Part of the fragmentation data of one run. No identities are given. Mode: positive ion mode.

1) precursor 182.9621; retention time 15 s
58.0654=5; 94.0543=3; 105.0037=4; 109.0761=5; 116.9877=6; 134.9990=57; 135.9996=9; 140.9609=6; 144.9832=5; 153.0096=34; 154.0107=6; 156.9750=7; 157.9756=5; 158.9721=100; 162.9938=63; 163.9772=6; 163.9946=7; 168.9825=4; 170.9853=6; 172.9772=7; 175.9857=6; 176.9828=85

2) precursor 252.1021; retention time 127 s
237.0784=25; 252.1019=100

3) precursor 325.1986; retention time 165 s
58.9605=5; 84.0808=6; 87.0146=5; 125.1196=5; 150.0552=7; 152.0711=5; 233.0490=6; 280.9427=5; 289.1550=10; 325.1985=100

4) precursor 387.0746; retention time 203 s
56.9212=22; 88.8970=21; 180.9681=24; 272.0734=24; 325.0748=45; 333.9941=28; 343.0479=34; 343.0863=36; 368.2114=78; 369.0666=100; 387.0755=67

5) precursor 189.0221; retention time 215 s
56.9653=100; 119.0856=3; 133.1011=2; 145.0411=11; 153.0384=2; 154.0464=5; 171.1166=3; 183.0330=2; 184.0040=2; 189.0225=4

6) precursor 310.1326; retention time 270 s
67.0546=2; 69.0703=3; 79.0543=2; 81.0700=6; 93.0700=3; 109.0650=3; 123.1166=2; 213.0809=9; 231.0911=4; 239.0950=10; 251.0959=10; 257.1061=5; 269.1058=55; 269.1343=3; 270.1100=2; 287.1167=100; 288.1204=7; 291.1939=3; 305.1273=98; 306.1308=5; 310.1333=3

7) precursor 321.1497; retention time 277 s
168.9599=2; 258.1589=8; 259.1661=3; 290.1491=38; 291.1517=3; 321.1493=100

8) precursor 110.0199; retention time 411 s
67.0546=4; 72.9374=2; 77.9989=9; 81.0701=2; 86.0063=2; 87.0041=100; 88.0041=6; 90.9476=3; 96.0092=13; 97.0096=3

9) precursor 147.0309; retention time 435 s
56.9649=2; 64.9277=10; 91.0544=3; 97.0077=4; 105.0699=3; 105.9537=4; 119.0856=5; 122.0192=4; 123.9644=44; 124.0150=100; 130.0291=4; 142.0258=10; 147.0314=3

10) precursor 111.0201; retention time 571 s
55.0547=81; 69.0451=100; 70.0403=47; 78.9374=43; 83.0607=61; 87.0039=73; 93.0450=71; 93.0697=75

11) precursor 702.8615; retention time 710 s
85.0730=3; 90.9767=51; 158.9641=60; 226.9514=100; 227.9547=4; 362.9269=13; 455.2282=3; 648.4891=4

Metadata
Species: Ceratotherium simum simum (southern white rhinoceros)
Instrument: Q Exactive
Sample: material: feces; extract: methanol-water (1:1); method: C18 reverse phase, positive ESI, Q Exactive; health: healthy; latitude and longitude as deposited: 32.88 N, 117.23 W; setting: zoo; sex: female
Dataset: SD Zoo - Rhino fecal samples 2019
Accession: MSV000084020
